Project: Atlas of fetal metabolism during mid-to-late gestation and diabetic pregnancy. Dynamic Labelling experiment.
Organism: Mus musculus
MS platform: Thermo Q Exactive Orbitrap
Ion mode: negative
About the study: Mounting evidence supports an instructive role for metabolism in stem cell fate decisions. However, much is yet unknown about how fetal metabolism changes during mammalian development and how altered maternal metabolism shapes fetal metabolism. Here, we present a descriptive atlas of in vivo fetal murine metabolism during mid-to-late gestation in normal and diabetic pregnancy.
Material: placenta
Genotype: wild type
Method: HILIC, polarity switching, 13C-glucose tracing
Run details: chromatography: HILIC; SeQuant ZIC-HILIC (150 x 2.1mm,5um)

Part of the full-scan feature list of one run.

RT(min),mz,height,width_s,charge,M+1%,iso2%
3.04,281.088,2.4e4,37,-,-,-
3.04,309.111,2.2e4,24,-,-,-
3.04,232.996,2.0e4,48,-,-,-
3.04,122.023,1.8e4,44,-,-,-
3.04,77.968,1.5e4,68,-,-,-
3.04,220.106,1.5e4,34,-,-,-
3.04,100.002,1.4e4,48,-,-,-
3.04,158.117,1.2e4,34,-,-,-
3.10,110.974,1.8e5,17,-,-,-
3.10,88.039,1.1e5,57,-,-,-
3.10,105.045,6.8e4,37,-,-,-
3.10,187.998,6.6e4,30,-,-,-
3.10,149.045,5.9e4,30,-,-,-
3.10,238.086,4.0e4,23,-,-,-
3.10,174.054,2.5e4,17,-,-,-
3.10,231.043,2.2e4,34,-,-,-
3.10,180.040,2.1e4,47,-,-,-
3.10,184.060,1.7e4,30,-,-,-
3.10,174.075,1.7e4,68,-,-,-
3.10,220.935,1.6e4,61,-,-,-
3.10,152.045,1.2e4,34,-,-,-
3.15,189.003,4.8e4,39,-,-,-
3.15,159.028,4.7e4,30,-,-,-
3.15,130.039,3.3e4,81,-,-,-
3.15,249.048,2.9e4,26,-,-,-
3.15,150.066,2.9e4,74,-,-,-
3.15,198.953,2.5e4,75,-,-,-
3.15,81.044,2.0e4,65,-,-,-
3.15,312.171,1.9e4,68,-,-,-
3.15,243.079,1.9e4,27,-,-,-
3.15,188.055,1.9e4,51,-,-,-
3.15,107.043,1.8e4,68,-,-,-
3.15,131.035,1.7e4,64,-,-,-
3.15,272.989,9.3e3,41,-,-,-
3.21,114.018,3.0e4,74,-,-,-
3.21,159.076,2.8e4,26,-,-,-
3.21,156.011,1.5e4,68,-,-,-
3.26,163.038,1.1e5,26,-,-,-
3.26,135.043,1.0e5,39,-,-,-
3.26,279.067,6.4e4,16,-,-,-
3.26,193.081,5.8e4,53,-,-,-
3.26,203.031,4.7e4,26,-,-,-
3.26,149.054,3.7e4,37,-,-,-
3.26,290.028,3.3e4,81,-,-,-
3.32,178.016,1.2e5,29,-,-,-
3.32,151.011,9.1e4,16,-,-,-
3.32,201.056,8.4e4,36,-,-,-
3.32,104.042,7.8e4,53,-,-,-
3.32,288.070,6.0e4,32,-,-,-
3.32,213.063,5.6e4,16,-,-,-
3.32,148.050,3.6e4,87,-,-,-
3.32,119.049,3.2e4,34,-,-,-
3.32,587.926,3.1e4,16,-,-,-
3.32,375.999,2.9e4,13,-,-,-
3.32,248.053,2.2e4,23,-,-,-
3.37,89.011,1.4e5,29,-,-,-
3.37,351.131,7.7e4,17,-,-,-
3.37,172.993,4.0e4,13,-,-,-
3.37,185.055,3.6e4,40,-,-,-
3.42,89.028,1.8e5,26,-,-,-
3.42,89.016,1.3e5,26,-,-,-
3.42,93.034,9.9e4,29,-,-,-
3.42,266.088,5.9e4,23,-,-,-
3.42,207.086,3.7e4,23,-,-,-
3.48,129.015,8.9e4,26,-,-,-
3.48,74.022,7.6e4,26,-,-,-
3.48,310.876,7.6e4,33,-,-,-
3.48,244.904,6.8e4,92,-,-,-
3.48,114.023,6.4e4,23,-,-,-
3.48,138.018,4.7e4,33,-,-,-
3.48,145.982,4.6e4,43,-,-,-
3.48,199.036,4.0e4,50,-,-,-
3.48,276.084,3.8e4,33,-,-,-
3.48,249.148,2.9e4,85,-,-,-
3.48,256.092,2.5e4,36,-,-,-
3.48,168.080,2.1e4,164,-,-,-
3.54,221.011,1.3e5,23,-,-,-
3.54,73.028,1.2e5,36,-,-,-
3.54,224.021,5.5e4,20,-,-,-
3.54,302.065,3.0e4,26,-,-,-
3.54,187.023,2.6e4,26,-,-,-
3.59,270.974,1.1e5,29,-,-,-
3.59,192.064,1.0e5,33,-,-,-
3.59,92.042,8.5e4,29,-,-,-
3.59,192.996,6.8e4,29,-,-,-
3.59,359.123,6.0e4,26,-,-,-
3.59,416.840,4.9e4,104,-,-,-
3.59,297.152,3.6e4,229,-,-,-
3.59,118.029,3.5e4,36,-,-,-
3.59,167.052,3.5e4,19,-,-,-
3.59,201.036,3.4e4,16,-,-,-
3.59,288.984,3.2e4,26,-,-,-
3.59,546.822,2.9e4,16,-,-,-
3.64,115.019,2.0e5,33,-,-,-
3.64,89.035,7.4e4,20,-,-,-
3.64,89.045,7.1e4,29,-,-,-
3.64,350.108,5.4e4,33,-,-,-
3.64,223.038,4.0e4,33,-,-,-
3.64,185.116,2.8e4,19,-,-,-
3.64,145.049,2.4e4,133,-,-,-
3.64,326.186,2.4e4,138,-,-,-
3.69,217.051,1.4e5,16,-,-,-
3.69,350.868,6.8e4,46,-,-,-
3.69,177.032,5.8e4,19,-,-,-
3.69,317.124,4.9e4,36,-,-,-
3.69,235.081,4.8e4,46,-,-,-
3.69,328.044,4.4e4,49,-,-,-
3.69,143.044,3.3e4,13,-,-,-
3.69,216.054,3.1e4,10,-,-,-
3.69,202.071,2.8e4,16,-,-,-
3.69,198.953,2.7e4,46,-,-,-
3.75,360.070,8.7e4,23,-,-,-
3.75,123.055,4.5e4,120,-,-,-
3.75,241.216,2.4e4,138,-,-,-
3.75,132.922,2.3e4,49,-,-,-
3.80,173.983,9.2e4,20,-,-,-
3.80,226.082,6.6e4,36,-,-,-
3.80,219.076,5.2e4,42,-,-,-
3.80,222.029,4.4e4,13,-,-,-
3.80,308.124,4.3e4,17,-,-,-
3.80,202.028,3.3e4,16,-,-,-
3.80,213.975,2.8e4,13,-,-,-
3.80,166.045,2.5e4,13,-,-,-
3.86,221.011,1.5e5,10,-,-,-
3.86,204.062,9.3e4,13,-,-,-
3.86,218.102,9.2e4,30,-,-,-
3.86,159.076,8.2e4,13,-,-,-
3.86,306.056,7.5e4,10,-,-,-
3.86,110.023,3.1e4,55,-,-,-
3.86,415.181,2.2e4,16,-,-,-
3.86,201.112,2.1e4,36,-,-,-
3.86,213.011,2.0e4,13,-,-,-
3.86,209.089,1.9e4,42,-,-,-
3.86,72.008,1.9e4,45,-,-,-
3.86,215.102,1.4e4,20,-,-,-
3.86,231.097,1.3e4,23,-,-,-
3.86,200.172,1.2e4,16,-,-,-
3.86,99.924,1.1e4,30,-,-,-
3.86,182.922,1.1e4,20,-,-,-
3.91,156.101,2.1e5,33,1,9,-
3.91,296.099,7.3e4,46,-,-,-
3.91,265.043,5.7e4,23,-,-,-
3.91,130.040,4.7e4,29,-,-,-
3.91,110.034,4.1e4,49,-,-,-
3.91,245.038,2.6e4,27,-,-,-
3.91,185.092,2.1e4,33,-,-,-
3.91,224.011,1.9e4,36,-,-,-
3.91,231.022,1.9e4,27,-,-,-
3.91,132.866,1.4e4,52,-,-,-
3.91,196.064,1.3e4,20,-,-,-
3.91,265.118,1.3e4,13,-,-,-
3.91,199.071,1.2e4,23,-,-,-
3.97,155.008,1.1e5,16,1,18,-
3.97,196.071,8.5e4,36,-,-,-
3.97,173.007,8.1e4,13,-,-,-
3.97,220.091,6.7e4,39,-,-,-
3.97,322.113,3.3e4,26,-,-,-
3.97,180.925,3.1e4,33,-,-,-
3.97,190.008,2.7e4,36,-,-,-
3.97,305.035,2.2e4,23,-,-,-
3.97,361.944,1.1e4,20,-,-,-
4.02,243.061,2.2e5,30,1,11,-
4.02,126.903,1.6e5,13,-,-,-
4.02,279.038,1.4e5,20,1,11,34
4.02,176.055,3.7e4,30,-,-,-
4.02,267.059,3.2e4,23,-,-,-
4.02,246.056,2.4e4,26,-,-,-
4.02,218.019,2.4e4,23,-,-,-
4.02,200.055,2.1e4,23,-,-,-
4.02,316.175,1.8e4,23,-,-,-
4.02,153.029,1.8e4,20,-,-,-
4.02,145.122,1.2e4,27,-,-,-
4.02,372.103,1.1e4,13,-,-,-
4.08,245.076,1.9e5,26,1,10,-
4.08,195.043,6.1e4,23,-,-,-
4.08,189.086,5.4e4,20,-,-,-
4.08,281.053,3.2e4,23,-,-,-
4.08,174.039,2.5e4,26,-,-,-
4.08,135.065,1.3e4,32,-,-,-
4.13,204.912,1.0e5,88,-,-,-
4.13,144.029,7.2e4,23,-,-,-
4.13,197.004,7.0e4,20,-,-,-
4.13,130.079,6.9e4,38,-,-,-
4.13,198.112,6.8e4,29,-,-,-
4.13,262.976,4.3e4,20,-,-,-
4.13,91.038,3.8e4,23,-,-,-
4.13,136.027,3.6e4,23,-,-,-
4.13,302.968,3.6e4,16,-,-,-
4.13,236.997,2.9e4,16,-,-,-
4.13,390.114,2.9e4,13,-,-,-
4.13,172.985,2.8e4,20,-,-,-
4.13,206.004,2.8e4,20,-,-,-
4.13,447.207,2.7e4,29,-,-,-
4.13,140.985,2.6e4,26,-,-,-
4.13,139.050,2.5e4,30,-,-,-
4.13,418.181,2.1e4,61,-,-,-
4.13,134.022,2.0e4,13,-,-,-
4.13,278.950,1.9e4,13,-,-,-
4.13,411.125,1.9e4,30,-,-,-
4.13,210.043,1.8e4,23,-,-,-
